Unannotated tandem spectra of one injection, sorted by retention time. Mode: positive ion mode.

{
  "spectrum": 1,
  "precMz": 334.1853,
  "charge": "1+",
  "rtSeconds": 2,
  "mz": [317.1451, 316.2685, 299.2702, 257.0553, 204.1838, 171.0699, 169.1302, 166.9893, 157.0455, 155.0805, 153.0816, 149.0108, 140.9858, 130.9424, 122.9926, 114.9819, 113.0406, 111.0472, 109.0889, 101.0277, 99.0784, 97.0518],
  "intensity": [100, 45, 30, 14, 12, 40, 41, 23, 17, 13, 15, 36, 16, 11, 18, 36, 33, 15, 18, 47, 26, 59]
}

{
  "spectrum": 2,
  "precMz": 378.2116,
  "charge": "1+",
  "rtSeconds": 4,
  "mz": [361.2484, 360.3449, 343.1790, 333.3398, 318.2979, 293.1095, 290.2672, 285.1720, 248.2116, 210.1740, 179.1975, 157.0818, 141.1539, 131.0275, 125.0771, 123.1261, 120.0059, 115.0110, 113.0290, 101.1220, 99.1185, 97.1080],
  "intensity": [70, 100, 66, 8, 34, 7, 7, 7, 49, 9, 8, 16, 16, 7, 8, 23, 7, 26, 26, 21, 18, 25]
}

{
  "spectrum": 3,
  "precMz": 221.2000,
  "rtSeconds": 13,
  "mz": [204.1488, 203.1584, 193.1179, 179.2135, 175.1217, 165.1419, 163.1310, 161.1423, 112.8734],
  "intensity": [5, 100, 11, 10, 28, 6, 9, 11, 7]
}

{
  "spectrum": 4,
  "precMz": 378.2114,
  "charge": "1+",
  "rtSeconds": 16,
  "mz": [361.2816, 360.4010, 343.2648, 334.3816, 331.3686, 325.2716, 318.3010, 315.2635, 285.3271, 248.2096, 157.1447, 155.1652, 142.1485, 141.0789, 115.1428, 113.0296, 111.1502, 109.0618, 101.1148, 99.0652, 97.0822, 95.1216],
  "intensity": [45, 100, 19, 8, 14, 7, 19, 13, 6, 14, 14, 9, 7, 12, 17, 12, 9, 12, 12, 41, 26, 8]
}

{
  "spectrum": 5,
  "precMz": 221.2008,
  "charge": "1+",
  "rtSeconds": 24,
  "mz": [204.0012, 203.1382, 193.1872, 189.1568, 185.1778, 179.0666, 175.1768, 165.1668, 163.1674, 161.1523, 133.1555, 113.1252, 109.0898, 97.0442],
  "intensity": [7, 100, 5, 5, 9, 19, 18, 7, 17, 10, 4, 8, 4, 4]
}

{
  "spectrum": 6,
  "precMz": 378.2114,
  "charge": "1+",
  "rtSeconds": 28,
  "mz": [363.2335, 361.1576, 360.2808, 350.4127, 342.9438, 332.2503, 315.1992, 285.2050, 248.2840, 157.0469, 142.0416, 140.9460, 139.0432, 137.0497, 123.1222, 115.0254, 113.0073, 111.1497, 101.0584, 99.0626, 97.0223, 84.9066],
  "intensity": [10, 100, 88, 8, 36, 13, 9, 8, 20, 20, 10, 20, 14, 8, 13, 15, 24, 9, 10, 31, 27, 8]
}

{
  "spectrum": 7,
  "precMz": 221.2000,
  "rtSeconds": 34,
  "mz": [204.1004, 203.1280, 193.0398, 179.1523, 175.1454, 163.0512, 161.0998, 159.0884, 151.1389, 150.1295, 147.1328, 137.1045, 133.1372, 125.0599, 113.1491, 107.0715],
  "intensity": [8, 100, 8, 28, 48, 19, 23, 5, 6, 5, 9, 8, 5, 15, 4, 5]
}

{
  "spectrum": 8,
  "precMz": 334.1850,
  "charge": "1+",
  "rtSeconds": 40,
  "mz": [317.1998, 316.3258, 299.1785, 271.2183, 257.1741, 204.2213, 171.0976, 169.1002, 167.0604, 155.0501, 149.0666, 141.1317, 131.0568, 127.0592, 123.1113, 115.1104, 113.0382, 111.0348, 109.0951, 101.0505, 99.0366, 97.0615],
  "intensity": [100, 41, 23, 15, 18, 17, 45, 23, 36, 13, 25, 15, 16, 14, 20, 37, 37, 20, 28, 55, 18, 38]
}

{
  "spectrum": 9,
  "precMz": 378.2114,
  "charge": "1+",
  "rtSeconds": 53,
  "mz": [361.2534, 360.2174, 334.2237, 325.1965, 320.2549, 318.3039, 315.1726, 301.2081, 248.1947, 191.0672, 157.1064, 140.9756, 138.0970, 123.9979, 123.0786, 115.1116, 113.1122, 111.0583, 109.1001, 101.0423, 99.1022, 97.0828],
  "intensity": [76, 100, 9, 12, 9, 8, 8, 7, 24, 9, 16, 21, 8, 12, 16, 36, 32, 25, 14, 28, 44, 28]
}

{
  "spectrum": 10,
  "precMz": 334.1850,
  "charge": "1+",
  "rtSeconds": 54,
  "mz": [317.1529, 316.2333, 299.0079, 257.1454, 204.0700, 171.0298, 169.0809, 167.0832, 157.0400, 155.0466, 148.9828, 141.0213, 131.0961, 125.0262, 123.0064, 115.0773, 113.0040, 111.0303, 108.9727, 101.1126, 98.9875, 97.0429],
  "intensity": [100, 34, 27, 12, 15, 45, 32, 30, 11, 10, 25, 13, 14, 10, 12, 28, 41, 28, 32, 41, 21, 44]
}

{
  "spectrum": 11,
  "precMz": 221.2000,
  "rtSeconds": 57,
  "mz": [203.0765, 193.1469, 185.1420, 179.0764, 177.1017, 175.1376, 165.0905, 163.1216, 161.0736, 159.1211, 151.1593, 125.0361, 123.0827, 109.0530],
  "intensity": [100, 23, 5, 15, 11, 25, 8, 10, 18, 4, 5, 9, 5, 7]
}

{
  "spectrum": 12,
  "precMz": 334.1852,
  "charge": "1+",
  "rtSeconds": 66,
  "mz": [317.1797, 316.3370, 299.1776, 274.2507, 257.1428, 187.1224, 171.0701, 169.1099, 167.0982, 157.0766, 155.0745, 149.0924, 141.0923, 123.0514, 114.9910, 113.0142, 111.0205, 109.0681, 101.0589, 99.1137, 97.0226, 95.1011],
  "intensity": [100, 30, 21, 15, 11, 10, 31, 26, 22, 13, 12, 21, 14, 27, 39, 31, 21, 22, 43, 28, 34, 12]
}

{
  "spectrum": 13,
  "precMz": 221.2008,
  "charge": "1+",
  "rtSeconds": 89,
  "mz": [203.9355, 203.1731, 193.1313, 179.1644, 177.1057, 175.1020, 165.2059, 163.1599, 161.1725, 149.1498, 147.1208, 137.0704, 135.0968, 133.1259, 125.1028, 119.1342, 111.0368, 109.0394],
  "intensity": [4, 100, 11, 35, 8, 45, 16, 23, 14, 8, 6, 5, 8, 5, 12, 6, 8, 4]
}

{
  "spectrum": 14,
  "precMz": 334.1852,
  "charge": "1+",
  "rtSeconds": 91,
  "mz": [317.1174, 316.2617, 315.0809, 299.2351, 257.0895, 204.1125, 170.9971, 169.0948, 167.0041, 157.0286, 155.1112, 149.0300, 141.1036, 127.0394, 123.0203, 114.9933, 112.9884, 111.1060, 109.0696, 101.0402, 99.0688, 97.0541],
  "intensity": [100, 25, 15, 20, 11, 15, 54, 31, 22, 13, 15, 20, 17, 10, 17, 33, 24, 17, 27, 46, 13, 40]
}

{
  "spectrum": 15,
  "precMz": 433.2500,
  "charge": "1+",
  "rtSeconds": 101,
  "mz": [416.2687, 415.3512, 397.3014, 391.2509, 389.2855, 387.3579, 375.3234, 373.1826, 371.0877, 369.4225, 323.0540, 321.0669, 319.1000, 315.2283, 313.2608, 307.2338, 303.3165, 289.3431, 285.2971, 269.2677, 255.0939, 123.1030],
  "intensity": [57, 100, 12, 6, 8, 18, 16, 23, 6, 6, 16, 9, 12, 6, 8, 12, 6, 9, 6, 7, 6, 7]
}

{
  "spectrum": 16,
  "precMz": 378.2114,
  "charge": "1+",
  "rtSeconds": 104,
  "mz": [360.2662, 360.2184, 319.9521, 277.7972, 228.7366, 189.0989, 183.9513, 141.0907, 123.0805, 115.0749, 113.0590, 111.0800, 101.0594, 99.0437, 97.0646, 90.9136],
  "intensity": [36, 42, 27, 28, 29, 28, 27, 85, 63, 77, 43, 39, 59, 98, 100, 31]
}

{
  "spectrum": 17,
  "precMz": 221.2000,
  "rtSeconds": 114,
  "mz": [204.1458, 203.2061, 191.1526, 174.9759, 163.1104, 161.1836, 147.1035, 137.1086, 125.0480, 123.0890, 121.0629, 109.1384],
  "intensity": [6, 100, 7, 14, 14, 16, 7, 7, 7, 8, 7, 6]
}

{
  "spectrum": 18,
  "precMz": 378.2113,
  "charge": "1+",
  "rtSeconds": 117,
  "mz": [361.1572, 360.2053, 343.1705, 342.1981, 320.1166, 318.1752, 315.0674, 290.3140, 248.1775, 215.2389, 195.2509, 187.0807, 157.0683, 156.1272, 141.1409, 123.1261, 113.0398, 110.9982, 109.1107, 100.9742, 99.0720, 97.1238],
  "intensity": [100, 86, 45, 12, 14, 13, 12, 12, 20, 10, 13, 13, 21, 10, 17, 35, 20, 17, 10, 22, 23, 32]
}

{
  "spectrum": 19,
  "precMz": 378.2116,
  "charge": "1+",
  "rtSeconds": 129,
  "mz": [361.3338, 360.2249, 343.2667, 342.3609, 320.3730, 271.2023, 248.2202, 234.2357, 157.1305, 155.1649, 142.1310, 141.0793, 137.1621, 131.0889, 123.1604, 115.0876, 113.0469, 111.0852, 101.1385, 99.1136, 97.1334, 83.0648],
  "intensity": [100, 96, 28, 14, 15, 8, 15, 12, 18, 9, 17, 14, 15, 8, 15, 41, 26, 12, 10, 40, 28, 11]
}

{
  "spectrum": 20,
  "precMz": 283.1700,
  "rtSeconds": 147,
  "mz": [283.1712, 239.1489, 209.0786, 195.1227, 177.1120, 133.0858],
  "intensity": [37, 9, 4, 7, 26, 100]
}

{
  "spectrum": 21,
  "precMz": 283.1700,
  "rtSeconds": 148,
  "mz": [265.1776, 247.2155, 239.1490, 237.1729, 225.0185, 223.1804, 221.1129, 195.0604, 177.0555, 132.9902, 123.0092, 89.0310],
  "intensity": [45, 7, 14, 5, 5, 5, 14, 25, 98, 100, 5, 51]
}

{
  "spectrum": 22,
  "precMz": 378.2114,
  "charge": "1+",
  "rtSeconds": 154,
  "mz": [361.2155, 360.3039, 343.2256, 318.1718, 288.2097, 252.8755, 248.3057, 195.0714, 183.1829, 165.1493, 156.9807, 155.1477, 141.0715, 128.9710, 123.0859, 115.1096, 113.0086, 111.0614, 101.1286, 99.0880, 97.1195, 85.1012],
  "intensity": [54, 100, 18, 30, 17, 14, 13, 21, 12, 11, 14, 16, 11, 21, 21, 31, 18, 17, 18, 29, 23, 11]
}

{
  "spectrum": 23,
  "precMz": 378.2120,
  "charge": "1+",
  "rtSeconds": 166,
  "mz": [360.2972, 307.7400, 279.9717, 202.9997, 183.7963, 155.8110, 141.0909, 131.0705, 128.9537, 115.0753, 113.0595, 111.0797, 109.9786, 109.1018, 99.0437, 97.0643],
  "intensity": [34, 20, 24, 20, 24, 21, 37, 27, 100, 35, 25, 34, 21, 28, 58, 56]
}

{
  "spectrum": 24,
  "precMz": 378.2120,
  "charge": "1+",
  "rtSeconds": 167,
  "mz": [369.7765, 361.2702, 360.2737, 343.1810, 320.2418, 319.2785, 315.1694, 293.1354, 290.2636, 288.7850, 273.3307, 248.1288, 195.1589, 190.9246, 157.0652, 141.0104, 123.0314, 115.0429, 113.0249, 109.1260, 101.0587, 99.0746],
  "intensity": [8, 65, 100, 21, 24, 10, 25, 19, 14, 10, 10, 26, 12, 9, 28, 12, 17, 13, 24, 8, 18, 22]
}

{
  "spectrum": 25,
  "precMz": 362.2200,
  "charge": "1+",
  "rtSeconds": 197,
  "mz": [345.2462, 344.3181, 327.2308, 317.2020, 302.2231, 299.1721, 285.2681, 277.1244, 232.2213, 157.0641, 127.0896, 123.0436, 115.1116, 113.0575, 111.0528, 99.0545, 95.0984],
  "intensity": [100, 27, 28, 14, 10, 7, 8, 6, 4, 12, 5, 5, 11, 10, 6, 11, 5]
}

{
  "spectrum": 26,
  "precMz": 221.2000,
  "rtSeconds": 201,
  "mz": [203.9715, 203.1686, 193.2317, 185.1597, 179.1461, 175.1680, 163.1678, 161.1566, 157.1289, 137.1361, 136.1364, 125.0647, 109.1317],
  "intensity": [7, 100, 9, 6, 20, 41, 33, 15, 5, 8, 7, 8, 13]
}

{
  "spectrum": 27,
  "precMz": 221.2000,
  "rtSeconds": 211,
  "mz": [204.2180, 203.1645, 189.1672, 175.2099, 165.0646, 163.1689, 161.1539, 148.9989, 137.1013, 125.1100, 123.0559, 109.0945],
  "intensity": [4, 100, 6, 16, 9, 15, 12, 5, 5, 6, 6, 5]
}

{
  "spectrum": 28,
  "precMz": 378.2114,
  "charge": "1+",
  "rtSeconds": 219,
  "mz": [361.3208, 360.2268, 343.3111, 342.3222, 325.2787, 320.1277, 318.2703, 315.2966, 248.2803, 195.1540, 157.1250, 141.1088, 138.8950, 137.1349, 131.0172, 125.0741, 123.1122, 115.0873, 113.1089, 101.0600, 99.0817, 97.0998],
  "intensity": [100, 83, 51, 21, 15, 28, 38, 15, 31, 18, 25, 31, 14, 20, 16, 12, 41, 24, 24, 17, 20, 40]
}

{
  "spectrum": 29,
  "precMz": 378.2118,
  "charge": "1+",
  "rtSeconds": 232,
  "mz": [361.2246, 360.2379, 343.3924, 342.7022, 337.1473, 336.3497, 334.3027, 333.2387, 332.1602, 329.2168, 320.1446, 318.2030, 315.3847, 305.9166, 248.1678, 125.0069, 123.0507, 115.0099, 113.0535, 110.9431, 99.0575, 97.0934],
  "intensity": [59, 100, 16, 13, 14, 9, 9, 8, 12, 9, 11, 24, 8, 8, 13, 16, 31, 36, 26, 13, 24, 15]
}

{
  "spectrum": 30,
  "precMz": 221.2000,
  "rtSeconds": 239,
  "mz": [203.1725, 193.2347, 179.1199, 177.2245, 175.2156, 163.2126, 161.2085, 151.1071, 125.0849],
  "intensity": [100, 12, 10, 5, 24, 7, 12, 5, 6]
}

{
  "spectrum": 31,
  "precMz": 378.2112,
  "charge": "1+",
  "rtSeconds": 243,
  "mz": [361.1734, 360.2072, 355.1687, 350.1865, 343.2450, 342.2532, 336.3021, 332.3077, 248.1179, 231.0794, 171.0766, 157.0670, 142.1126, 141.0722, 137.0732, 123.0120, 121.0572, 115.0864, 112.9552, 101.0471, 99.0091, 97.0362],
  "intensity": [50, 100, 11, 8, 18, 13, 10, 11, 10, 18, 12, 12, 11, 15, 13, 15, 11, 26, 32, 9, 36, 14]
}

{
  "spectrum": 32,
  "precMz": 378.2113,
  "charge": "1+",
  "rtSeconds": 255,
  "mz": [361.2426, 360.2272, 343.3084, 332.3335, 319.1009, 318.2999, 290.2229, 248.1194, 191.1153, 171.1008, 159.0327, 157.1430, 142.1180, 141.0399, 137.1412, 123.0500, 115.0304, 113.0148, 111.0405, 99.0574, 98.0785, 95.0886],
  "intensity": [59, 100, 15, 8, 7, 10, 8, 25, 9, 10, 7, 21, 7, 14, 14, 25, 16, 32, 19, 22, 7, 14]
}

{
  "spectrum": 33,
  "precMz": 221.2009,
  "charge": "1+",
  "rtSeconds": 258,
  "mz": [204.0579, 203.1193, 193.2417, 179.0948, 177.1691, 175.1645, 165.1656, 163.0764, 161.1460, 133.0716, 125.1555, 113.0216, 110.9949, 109.1505],
  "intensity": [10, 100, 14, 24, 6, 23, 12, 28, 15, 7, 7, 7, 7, 4]
}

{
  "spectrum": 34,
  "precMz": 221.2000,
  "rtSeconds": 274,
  "mz": [203.1981, 193.1322, 179.1095, 177.1788, 165.0807, 163.1894, 161.0527, 133.0746, 125.0820, 119.0209, 113.0872],
  "intensity": [100, 12, 9, 8, 8, 14, 15, 7, 4, 6, 7]
}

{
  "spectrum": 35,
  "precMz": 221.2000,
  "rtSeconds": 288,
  "mz": [203.1032, 193.1696, 189.1000, 179.0392, 177.1499, 175.1053, 164.9985, 163.1358, 161.1340, 150.0743, 149.0882, 147.0897, 135.1680, 109.0401],
  "intensity": [100, 5, 4, 18, 7, 18, 7, 18, 12, 4, 8, 5, 5, 9]
}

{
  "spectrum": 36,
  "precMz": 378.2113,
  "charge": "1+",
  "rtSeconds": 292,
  "mz": [361.2016, 360.2356, 343.1914, 342.3792, 337.3155, 333.2351, 332.2801, 314.9924, 248.1187, 195.0696, 159.1049, 157.0285, 141.0422, 137.1272, 131.0630, 123.0472, 115.0599, 113.0695, 111.0712, 101.0673, 98.9766, 97.0573],
  "intensity": [84, 100, 18, 22, 9, 13, 9, 14, 21, 9, 9, 13, 18, 9, 9, 23, 19, 36, 12, 22, 29, 12]
}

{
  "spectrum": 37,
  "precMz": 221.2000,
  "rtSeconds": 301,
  "mz": [203.0886, 193.2449, 185.2046, 179.1347, 177.1249, 175.0567, 165.0915, 163.1493, 161.9897, 161.1114, 159.1900, 149.1541, 133.1537, 113.0563, 83.1161],
  "intensity": [100, 14, 10, 22, 14, 38, 12, 10, 6, 27, 5, 10, 5, 6, 5]
}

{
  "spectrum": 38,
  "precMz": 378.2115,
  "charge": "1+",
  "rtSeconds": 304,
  "mz": [361.1823, 360.2101, 343.2571, 320.3062, 318.1234, 315.2557, 300.9288, 273.1987, 248.2007, 171.1045, 156.9927, 142.0543, 140.9930, 137.1404, 123.1137, 115.0525, 113.0755, 111.0606, 109.0695, 101.0110, 99.1105, 97.0063],
  "intensity": [66, 100, 25, 8, 17, 8, 16, 11, 12, 9, 16, 14, 18, 11, 24, 37, 15, 23, 12, 15, 31, 29]
}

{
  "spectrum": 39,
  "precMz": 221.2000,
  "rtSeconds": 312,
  "mz": [204.0903, 203.2236, 193.1639, 185.0776, 179.1610, 177.2015, 175.0728, 165.1312, 163.1696, 161.1006, 151.0627, 149.0997, 147.1010, 136.0981, 125.0816, 123.0768, 121.1352, 112.1504, 109.1362, 97.1192],
  "intensity": [8, 100, 19, 9, 25, 6, 32, 5, 13, 34, 8, 7, 4, 8, 5, 4, 5, 7, 6, 4]
}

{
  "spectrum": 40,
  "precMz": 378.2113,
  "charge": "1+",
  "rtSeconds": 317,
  "mz": [361.1579, 360.1660, 350.3844, 343.2465, 342.3730, 327.1378, 319.1529, 318.2433, 248.2089, 157.1323, 142.0307, 141.0473, 139.0519, 124.0320, 123.1071, 117.0097, 115.0130, 113.0185, 111.1060, 99.0370, 97.0576, 83.1177],
  "intensity": [64, 100, 9, 15, 13, 11, 8, 9, 32, 16, 9, 15, 10, 10, 19, 7, 23, 23, 10, 26, 28, 9]
}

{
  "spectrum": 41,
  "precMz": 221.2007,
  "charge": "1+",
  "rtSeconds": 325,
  "mz": [204.2299, 203.2486, 193.1939, 179.1327, 175.1579, 162.0934, 161.1665, 151.1547, 133.0430, 113.0472, 109.1121],
  "intensity": [4, 100, 18, 10, 19, 6, 13, 15, 7, 8, 6]
}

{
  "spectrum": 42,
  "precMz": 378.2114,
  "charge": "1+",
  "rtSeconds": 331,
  "mz": [361.2842, 360.3179, 343.3495, 332.3282, 320.2518, 318.3846, 248.1047, 169.1658, 159.0932, 157.0030, 156.1468, 154.9074, 141.0130, 123.0249, 115.0487, 113.1274, 111.0558, 108.9824, 101.0674, 98.9885, 97.0754, 95.1095],
  "intensity": [56, 100, 24, 14, 16, 18, 18, 14, 13, 24, 13, 17, 10, 19, 19, 19, 17, 13, 19, 40, 20, 18]
}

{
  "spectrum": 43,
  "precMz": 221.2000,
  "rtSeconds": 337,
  "mz": [203.1155, 193.2290, 179.1689, 177.0402, 175.1465, 163.0807, 162.0414, 161.1443, 151.0888, 137.0701, 133.1668, 113.0441, 109.0350],
  "intensity": [100, 11, 9, 8, 22, 36, 4, 15, 5, 7, 10, 6, 7]
}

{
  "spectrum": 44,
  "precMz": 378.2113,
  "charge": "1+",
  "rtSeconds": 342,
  "mz": [361.2069, 360.2799, 343.3538, 342.2514, 318.3295, 248.2525, 231.1441, 195.2190, 169.1166, 157.1029, 155.1492, 140.9858, 125.0488, 123.0979, 115.0895, 112.9967, 111.1134, 109.0704, 101.0861, 98.9955, 97.1187, 85.0436],
  "intensity": [68, 100, 18, 14, 11, 11, 11, 11, 13, 17, 16, 18, 11, 11, 31, 16, 20, 14, 10, 28, 20, 11]
}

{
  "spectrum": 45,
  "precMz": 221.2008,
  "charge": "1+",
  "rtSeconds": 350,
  "mz": [204.1583, 203.1813, 193.1593, 185.1585, 179.0267, 177.1995, 175.0980, 165.0835, 164.2012, 163.0225, 161.0903, 151.1893, 132.9993, 125.0117, 123.0721, 121.1333, 111.0184, 109.1065, 107.1268],
  "intensity": [8, 100, 14, 9, 16, 7, 29, 13, 5, 21, 9, 7, 11, 8, 5, 5, 5, 5, 4]
}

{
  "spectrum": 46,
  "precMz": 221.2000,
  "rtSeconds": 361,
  "mz": [203.1301, 193.2325, 179.1112, 177.1391, 175.2001, 173.1333, 165.1547, 164.1208, 163.1620, 161.0797, 151.1106, 149.0441, 147.1666, 123.1137, 113.0957],
  "intensity": [100, 13, 21, 4, 27, 4, 11, 9, 19, 17, 4, 9, 6, 6, 6]
}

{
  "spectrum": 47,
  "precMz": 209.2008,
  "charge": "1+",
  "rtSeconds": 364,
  "mz": [191.1572, 181.1397, 167.0950, 163.1765, 153.1840, 151.1119, 149.0249, 147.1765, 121.0322, 113.0044],
  "intensity": [100, 6, 26, 12, 7, 8, 21, 5, 4, 10]
}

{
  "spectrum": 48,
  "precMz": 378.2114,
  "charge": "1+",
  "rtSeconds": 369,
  "mz": [361.3519, 360.3556, 356.0915, 343.2043, 332.2545, 318.2590, 316.3835, 251.1968, 248.1793, 196.1562, 170.8836, 157.1041, 155.0790, 141.0616, 123.0538, 115.0918, 113.1093, 110.9883, 109.0435, 101.1005, 99.1097, 97.0347],
  "intensity": [46, 100, 10, 22, 9, 11, 10, 9, 17, 12, 16, 33, 10, 10, 20, 20, 29, 14, 13, 15, 34, 32]
}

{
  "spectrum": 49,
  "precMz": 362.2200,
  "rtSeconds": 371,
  "mz": [345.2348, 344.3746, 343.3873, 327.2410, 326.2935, 303.1119, 302.0510, 299.1683, 232.2403, 169.0265, 157.1511, 153.1408, 137.0786, 125.1534, 123.0426, 121.1265, 115.0588, 113.0161, 111.0428, 101.0820, 99.0666, 97.1052],
  "intensity": [100, 34, 13, 17, 8, 6, 17, 4, 5, 6, 12, 6, 4, 4, 15, 5, 10, 13, 9, 7, 19, 13]
}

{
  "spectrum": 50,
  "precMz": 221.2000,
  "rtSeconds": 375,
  "mz": [204.2521, 203.0671, 193.0747, 185.1605, 179.0019, 175.1101, 165.0154, 163.0943, 161.9766, 161.0891, 150.9928, 133.0758, 124.8547, 122.9834, 113.0444, 111.0951, 109.1227],
  "intensity": [7, 100, 12, 6, 13, 39, 15, 29, 6, 25, 11, 8, 6, 11, 11, 6, 9]
}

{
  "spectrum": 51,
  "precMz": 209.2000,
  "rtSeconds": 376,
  "mz": [192.1043, 191.1186, 182.1249, 181.2271, 177.1440, 173.1563, 167.1410, 165.1744, 163.1306, 153.1451, 152.0443, 151.1002, 148.9792, 139.0987, 135.1328, 121.1116],
  "intensity": [12, 100, 12, 6, 8, 7, 24, 8, 12, 6, 9, 9, 30, 6, 5, 4]
}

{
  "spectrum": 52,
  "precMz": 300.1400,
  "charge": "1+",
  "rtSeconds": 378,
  "mz": [283.2207, 282.2560, 265.1727, 264.2739, 255.2596, 240.1759],
  "intensity": [100, 29, 11, 5, 6, 9]
}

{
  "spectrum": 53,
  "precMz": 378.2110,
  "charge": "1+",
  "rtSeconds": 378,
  "mz": [365.7888, 360.2835, 358.4244, 348.0769, 279.1027, 276.8526, 263.1076, 261.0455, 152.8867, 147.8465, 141.0911, 123.0806, 115.0752, 113.0585, 103.8997, 99.0435, 97.0643, 91.9200],
  "intensity": [26, 78, 23, 22, 19, 20, 25, 24, 20, 20, 47, 100, 29, 33, 22, 65, 37, 23]
}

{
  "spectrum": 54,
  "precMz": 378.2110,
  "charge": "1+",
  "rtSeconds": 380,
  "mz": [361.3232, 360.4303, 343.3346, 342.3609, 336.9942, 320.2286, 318.2717, 315.1286, 248.2479, 208.1967, 195.1231, 171.1103, 157.1518, 124.1667, 123.0987, 115.1124, 113.1203, 111.0962, 100.9932, 98.9941, 97.0328, 95.1280],
  "intensity": [66, 100, 34, 21, 19, 13, 36, 22, 18, 12, 18, 15, 29, 13, 44, 37, 29, 40, 19, 25, 39, 17]
}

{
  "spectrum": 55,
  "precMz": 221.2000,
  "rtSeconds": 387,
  "mz": [204.2366, 203.1521, 193.0673, 179.1616, 177.1700, 175.1053, 165.0823, 163.1478, 161.1584, 159.0775, 119.0132, 111.0397],
  "intensity": [7, 100, 19, 14, 8, 27, 5, 19, 19, 4, 5, 8]
}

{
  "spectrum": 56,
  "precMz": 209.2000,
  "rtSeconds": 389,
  "mz": [191.1114, 182.1520, 181.0597, 173.1647, 167.1324, 163.0728, 153.0866, 152.0997, 150.9966, 148.9990, 139.0813, 135.1201, 123.0373, 121.1149, 113.0434, 100.1371],
  "intensity": [100, 18, 16, 8, 28, 15, 7, 9, 17, 36, 10, 9, 5, 6, 5, 7]
}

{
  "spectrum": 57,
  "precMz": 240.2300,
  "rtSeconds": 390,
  "mz": [223.1428, 222.1897, 204.1845, 194.1837, 183.1620, 182.1337, 181.1600, 164.1678, 141.0833, 136.1410, 123.1419, 110.8784, 100.1222],
  "intensity": [9, 31, 6, 5, 8, 8, 100, 6, 13, 11, 6, 4, 65]
}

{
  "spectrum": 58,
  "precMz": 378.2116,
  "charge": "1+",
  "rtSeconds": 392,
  "mz": [361.2974, 360.2666, 343.2434, 342.3284, 320.2912, 318.2914, 248.2418, 228.2653, 195.1327, 191.2235, 169.1955, 159.0636, 157.0918, 141.0157, 139.0016, 124.1238, 123.0241, 115.0530, 112.9831, 111.0999, 101.0460, 99.0720],
  "intensity": [93, 100, 17, 8, 15, 14, 29, 15, 22, 9, 8, 8, 27, 17, 19, 8, 14, 15, 37, 22, 12, 34]
}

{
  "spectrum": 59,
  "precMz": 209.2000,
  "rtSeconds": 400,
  "mz": [191.1259, 182.1895, 181.0628, 177.1200, 173.1576, 167.1271, 165.0137, 163.1391, 153.0669, 152.1725, 151.0218, 149.0782, 139.0510, 135.0491, 123.0695],
  "intensity": [100, 15, 8, 5, 4, 28, 5, 7, 10, 7, 8, 29, 9, 6, 6]
}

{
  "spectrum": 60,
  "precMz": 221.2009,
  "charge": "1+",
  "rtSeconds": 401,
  "mz": [204.0774, 203.1055, 193.1481, 189.1072, 179.2060, 177.1759, 175.1525, 165.2142, 163.1748, 161.1762, 149.1847, 137.0714, 125.1570],
  "intensity": [4, 100, 14, 4, 10, 5, 19, 7, 23, 12, 7, 5, 4]
}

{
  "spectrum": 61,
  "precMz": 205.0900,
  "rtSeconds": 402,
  "mz": [187.1362, 177.1407, 169.0810, 163.1718, 161.0504, 159.1213, 149.0048, 147.0895, 145.1175, 143.0090, 135.1262, 123.0978, 121.1536, 119.0483, 109.1176, 106.9656, 99.0615, 93.1066],
  "intensity": [100, 46, 9, 27, 9, 22, 71, 18, 8, 11, 40, 14, 18, 13, 8, 6, 4, 4]
}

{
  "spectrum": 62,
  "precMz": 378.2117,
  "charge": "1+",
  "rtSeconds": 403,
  "mz": [360.2477, 176.0973, 175.2198, 152.0706, 141.0911, 123.0802, 109.1001, 107.9943, 101.9583, 101.0595, 100.9544, 99.0440, 97.0646],
  "intensity": [59, 31, 27, 47, 49, 91, 38, 29, 29, 44, 27, 94, 100]
}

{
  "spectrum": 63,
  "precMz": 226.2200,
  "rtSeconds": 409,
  "mz": [209.2454, 208.1933, 198.2150, 190.0243, 184.1350, 180.1491, 169.1275, 168.0475, 167.1229, 166.1486, 155.1221, 154.1545, 150.0059, 141.0546, 138.1480, 123.1268, 122.1087, 100.8940, 86.1208, 71.9140],
  "intensity": [10, 67, 5, 6, 11, 24, 4, 4, 100, 49, 5, 7, 16, 32, 7, 5, 5, 5, 52, 7]
}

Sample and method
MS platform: LTQ Velos ETD
This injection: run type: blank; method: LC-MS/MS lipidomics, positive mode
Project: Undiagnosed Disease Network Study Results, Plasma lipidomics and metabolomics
